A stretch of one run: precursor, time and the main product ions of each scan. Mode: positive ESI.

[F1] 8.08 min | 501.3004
499.341/999,501.299/409,279.089/55,481.327/33

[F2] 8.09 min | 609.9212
117.096/999,583.398/733,325.215/573,175.135/553,583.895/480,326.219/463,606.413/463,389.213/396,233.179/386,505.302/386,447.256/383,269.020/350,131.074/340,99.086/333,117.064/326,607.389/300,564.362/293,606.911/280,313.202/276,389.252/260,505.354/260,608.307/260

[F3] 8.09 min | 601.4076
337.208/999,319.198/207,338.211/152,325.216/142,355.218/94,599.423/60,117.097/54,389.218/54,447.261/54,117.061/52,320.199/45,294.117/42,339.210/40,505.302/38,563.344/37,175.136/36

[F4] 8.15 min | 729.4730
729.472/999,175.139/57,117.096/40,233.181/40,681.419/27,313.203/26,157.110/25,389.253/24,333.152/23,447.295/23,331.215/23,507.279/23,158.079/22,186.132/22,505.339/21,215.149/18,99.085/18,115.084/18,371.241/17,623.354/16,108.091/16,87.049/16,565.309/15,391.202/15,131.075/14,727.494/14,390.256/13,103.045/13,449.232/13,103.082/12,89.064/11,682.410/11,711.454/11,429.281/11,133.090/10,697.439/10

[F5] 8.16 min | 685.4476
685.447/999,175.139/52,117.096/43,419.226/32,389.253/30,103.044/28,157.126/28,477.270/26,535.305/23,651.390/21,233.180/19,313.203/18,656.943/16,656.447/16,593.348/16,361.187/16,157.111/15,186.127/15,652.406/11,99.086/10,505.346/9,563.367/9,594.350/9,331.211/8,390.258/8,81.037/8,118.098/8,447.299/8,137.111/7,147.069/7,87.049/7,682.474/6,131.076/6,291.219/6

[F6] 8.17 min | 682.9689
175.138/999,117.097/860,419.230/542,233.178/533,103.045/430,651.398/408,389.251/391,679.467/331,157.113/314,593.351/305,361.186/290,477.270/290,535.301/282,447.293/259,115.081/250,656.447/250,87.051/242,108.089/234,656.951/225,652.402/223,255.162/196,331.219/192,186.130/165,99.087/152,147.070/148,681.451/145,679.958/142,314.209/135,420.232/134,313.202/125,371.238/125,679.391/117,131.077/113,166.133/113,205.109/112

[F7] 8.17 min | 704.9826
701.474/999,117.096/736,175.137/728,701.973/499,184.077/435,233.178/327,637.383/313,347.168/277,103.047/246,463.255/242,695.423/237,389.251/221,700.969/220,99.085/213,405.212/201,678.465/199,191.095/197,157.108/195,579.340/186,157.126/178,133.090/176,242.292/169,702.483/165,186.128/154,313.201/148,638.382/137,304.266/136,696.425/131,703.443/111,115.080/109,177.128/107,108.092/104,331.218/102,349.266/102,521.298/101,703.407/99

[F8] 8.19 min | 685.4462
685.445/999,117.096/81,175.136/34,656.440/30,361.185/24,419.224/24,103.043/21,651.389/21,535.314/20,233.180/19,157.108/18,186.129/17,447.297/16,594.357/15,656.951/14,593.348/13,81.037/11,401.346/11,331.204/11,505.347/10,652.402/10,131.074/10,99.087/10,389.250/10,215.149/10,477.281/10,371.241/9,303.149/8,197.116/8,313.204/8,478.276/8,536.309/8,401.221/8,420.233/8

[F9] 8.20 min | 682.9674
117.096/999,679.459/817,175.136/807,477.267/478,361.185/426,419.226/371,233.180/362,593.355/348,679.958/336,157.107/324,313.201/292,651.395/252,401.346/250,115.078/247,186.129/237,389.252/237,429.292/237,205.110/220,103.045/217,535.309/217,656.445/209,681.463/194,487.326/192,680.464/190,147.069/172,87.050/165,447.290/165,371.245/164,652.386/164,99.086/160,255.159/147,172.097/145,505.336/145,331.208/144,680.414/135,621.422/130

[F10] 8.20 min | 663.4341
663.432/999,117.095/52,175.139/44,607.365/33,103.044/32,661.462/29,433.244/28,389.251/23,375.200/23,186.129/21,491.284/21,549.324/21,638.500/20,447.296/19,634.427/18,157.125/17,87.049/17,255.161/16,317.162/16,161.087/16,371.244/15,634.943/14,101.101/13,81.038/12,99.085/12,331.211/12,627.428/11,233.180/11,661.387/11,313.200/11,608.370/10,157.109/10,448.292/10,115.081/10,545.362/9,291.224/9

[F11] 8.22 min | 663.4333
663.431/999,117.096/47,175.136/41,661.454/35,331.209/25,375.202/24,108.092/23,634.427/21,233.178/21,433.240/21,549.329/19,634.938/17,638.994/15,371.238/15,491.291/15,99.086/14,157.129/14,447.302/13,660.433/12,103.044/12,255.161/12,157.107/11,186.128/11,505.328/11,627.417/11,87.048/10,121.108/9,608.367/9,434.251/9,607.366/9,638.490/8,313.199/8,115.081/8,493.309/8

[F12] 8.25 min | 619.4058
619.403/999,337.236/405,583.396/346,583.902/194,157.129/120,540.006/107,131.075/99,584.402/95,279.244/86,616.457/85,338.240/83,117.095/65,461.274/65,617.437/64,389.252/62,447.295/57

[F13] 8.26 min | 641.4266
641.420/999,175.137/60,447.293/39,612.415/34,117.098/29,447.259/28,612.917/27,99.086/26,313.202/24,563.337/23,389.251/21,389.217/21,115.080/19,331.206/16,613.412/16,233.178/15,621.411/13,117.059/13,157.114/13,176.138/13,215.129/12,581.715/12,582.051/12,175.102/12

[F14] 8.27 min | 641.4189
641.421/999,117.095/65,175.137/39,505.303/34,117.058/31,233.177/26,389.217/24,447.259/23,612.917/21,563.340/21,621.398/19,612.421/17,313.200/16,331.210/15,581.725/14,622.376/13,331.186/12,487.299/11,115.080/10,371.243/10,89.067/10,242.292/10,255.161/9,564.331/9,175.097/9,613.426/9,448.268/9,542.256/9,133.093/8

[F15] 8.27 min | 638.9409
117.097/999,175.136/726,612.925/562,612.418/532,157.128/449,447.265/434,117.059/427,99.086/370,635.730/349,157.110/339,389.255/323,635.401/311,186.128/290,621.380/285,635.444/280,389.215/244,505.319/242,563.343/221,291.222/218,313.161/216,581.713/206,233.180/199,605.915/192,637.379/190,581.370/187,613.435/180

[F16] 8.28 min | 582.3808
582.380/999,505.332/107,389.257/92,117.096/82,175.137/79,447.292/76,331.208/64,371.239/62,429.286/62,233.177/60,580.051/56,397.238/55,519.323/51

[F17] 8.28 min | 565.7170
145.092/999,389.256/903,117.097/741,175.134/503,563.385/503,447.296/473,437.235/457,133.091/369,520.325/361,313.206/353,491.302/342,375.222/334,115.080/304,111.122/292

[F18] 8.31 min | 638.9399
581.244/999,635.426/749,117.096/726,612.417/629,525.181/460,447.259/450,635.933/429,563.346/359,637.378/351,447.299/345,621.391/345,637.305/345,393.092/332,117.059/326,389.254/322,505.300/320,612.917/309,389.217/307,175.137/299,635.732/286,233.179/282,636.071/275,582.250/265,371.245/257,177.117/215,157.128/212,331.182/212,637.432/204,313.204/202,337.028/195,506.335/175,99.087/174,636.407/174,157.111/172,313.168/170,636.724/160

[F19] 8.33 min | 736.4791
736.479/999,175.137/77,117.095/54,186.129/40,233.179/34,447.293/34,695.422/31,389.255/30,463.253/30,563.375/27,637.382/24,405.213/23,347.173/22,157.125/22,313.202/22,99.085/20,521.301/19,157.106/19,103.044/17,505.330/17,87.050/17,331.213/16,115.081/15,467.308/13,371.243/12,638.378/12,108.091/11,696.425/11,234.179/11,579.329/11,390.255/11,496.332/10,81.039/10,733.460/9

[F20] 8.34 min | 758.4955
758.492/999,117.096/86,175.136/80,186.129/56,389.253/42,739.443/40,157.127/37,157.109/35,233.177/33,447.301/31,681.405/31,565.318/28,505.341/24,103.045/23,623.363/23,313.201/22,507.283/22,449.244/21,391.191/21,333.155/21,99.083/20,729.499/17,235.122/16,621.419/15,215.148/15,176.142/15,563.367/14,331.201/14,158.081/14,133.091/14,624.370/13,81.037/13,115.081/13,147.070/13,255.158/13,291.218/13

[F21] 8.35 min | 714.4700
714.466/999,117.097/55,175.138/50,103.045/28,419.229/27,389.254/26,709.436/23,361.184/23,233.179/22,313.200/21,535.310/21,157.127/21,593.351/20,477.268/20,447.296/20,115.079/18,651.392/18,331.216/17,157.108/17,448.297/15,371.244/15,186.128/15,685.458/15,99.085/14,563.375/12,505.332/12,685.958/11,255.162/10,564.375/9,87.051/9,303.148/9,390.263/9,172.094/9,545.367/8,710.433/8

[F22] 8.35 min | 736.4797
736.480/999,175.137/74,117.096/70,389.255/53,103.045/41,186.129/40,447.293/40,233.177/31,579.333/31,505.336/31,157.107/28,115.081/27,405.210/26,371.243/25,157.126/25,331.212/24,215.148/23,637.380/23,695.417/23,463.255/22,99.085/20,313.204/19,521.294/19,81.038/16,563.381/16,347.168/15,131.074/15,707.990/15,165.089/14,438.291/14,390.257/14,429.287/13,621.424/13,108.090/13,291.220/13,118.101/12

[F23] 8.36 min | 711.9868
117.097/999,709.433/588,175.138/556,477.268/431,389.256/425,233.178/418,593.353/413,419.229/397,157.106/367,447.295/367,331.211/340,361.184/332,108.091/331,710.438/326,157.127/316,186.128/310,115.080/297,535.312/283,563.382/247,651.399/245,685.974/231,313.199/221,478.273/220,99.087/215,708.475/205,709.492/185,505.335/176,371.248/170,291.219/152,429.286/152,177.119/151,147.071/147,103.043/144,545.359/144,685.457/139,708.984/131

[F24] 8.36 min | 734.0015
117.096/999,175.138/934,730.492/863,233.178/673,389.253/536,103.045/492,186.127/479,730.996/470,637.374/455,447.298/440,306.284/423,99.086/408,157.125/402,108.091/397,463.260/368,695.417/348,87.048/305,505.333/293,405.209/286,563.375/271,313.202/270,115.081/268,521.299/253,137.113/221,131.075/214,347.168/211,621.418/197,523.302/196,331.218/194,249.136/192,679.456/191,438.288/187,707.480/186,163.100/177,545.367/164,157.108/159

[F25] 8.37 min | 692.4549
692.453/999,117.097/65,175.138/42,607.366/35,103.043/35,433.244/30,233.178/27,665.408/25,157.126/23,491.282/21,689.445/21,447.293/21,331.217/20,505.334/19,157.110/18,186.126/17,161.085/16,215.147/15,663.439/14,664.454/13,87.050/12,371.244/12,389.252/12,108.089/12,176.144/11,81.037/11,317.159/11,663.950/11,115.082/10,99.085/10,690.944/10,485.373/9,375.204/9

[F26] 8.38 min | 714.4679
714.468/999,117.096/52,175.138/45,447.295/28,709.438/28,157.109/26,535.308/24,593.354/23,477.272/22,505.337/22,651.401/21,157.127/21,233.176/20,389.257/20,710.443/15,99.084/14,103.043/14,361.188/14,563.370/14,313.202/14,215.149/12,419.231/12,205.111/12,115.082/10,147.070/10,186.128/10,371.244/10,303.147/9,652.399/9,108.090/8,176.141/8,621.426/8,331.219/8,478.269/8,685.972/7,285.136/7

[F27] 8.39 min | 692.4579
692.454/999,117.096/57,175.138/53,607.367/35,433.243/33,447.294/25,375.204/25,491.285/22,665.418/21,389.253/21,157.126/20,233.180/20,103.044/19,115.081/19,549.330/16,689.445/15,186.129/15,666.411/14,313.208/13,99.087/13,608.368/13,157.111/13,663.455/13,663.958/11,87.049/11,317.163/10,179.102/10,234.184/9,108.092/9,492.287/8,429.286/8,291.218/8

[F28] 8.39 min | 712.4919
117.097/999,175.139/518,709.446/501,233.179/373,419.225/360,103.044/348,157.127/334,186.131/334,157.108/331,651.391/328,447.293/315,709.130/315,331.213/304,389.254/301,505.336/300,593.347/294,477.272/287,361.186/263,99.085/256,313.204/215,535.305/206,710.420/197,685.465/194,708.790/184,371.245/173,652.388/173,87.048/164,108.093/154,709.794/154,205.111/151,710.118/148,255.162/140,133.091/138,685.963/135,115.079/130,708.979/130

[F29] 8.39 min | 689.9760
117.096/999,175.137/540,233.180/290,607.369/280,157.110/269,375.203/268,665.404/265,505.333/249,103.044/236,433.246/228,87.050/192,549.323/191,389.252/184,99.085/158,371.241/151,663.450/151,663.949/147,186.129/145,491.283/139,621.422/133,177.119/123,108.091/121,161.087/119,688.435/117,608.366/115,666.410/110,687.443/108,429.288/106,131.072/105,349.181/104,686.468/99,686.964/94,313.209/92

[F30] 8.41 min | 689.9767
175.136/999,117.097/768,157.126/559,103.044/543,389.249/525,157.106/484,133.091/436,686.466/432,375.200/429,607.371/419,491.283/411,433.244/371,686.968/355,665.412/350,233.185/346,87.049/336,429.287/330,137.110/314,687.480/304,89.064/269,503.314/259,492.290/257,663.953/249,447.292/247,161.084/243,108.091/237,186.130/235,177.118/233,371.246/227,505.339/209,277.173/195,604.416/190,506.351/182,549.316/182,331.210/176

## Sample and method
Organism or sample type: Mus musculus
Mass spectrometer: impact
Study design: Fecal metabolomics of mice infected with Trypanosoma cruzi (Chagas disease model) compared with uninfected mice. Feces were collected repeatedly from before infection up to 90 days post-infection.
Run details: material: feces; latitude and longitude as deposited: 32.84 N, 117.26 W; infection phase: post; health: healthy; time: day 64 post-infection; method: LC-MS C18 positive ESI, maXis Impact; extract: 50% methanol; treatment: uninfected control
MassIVE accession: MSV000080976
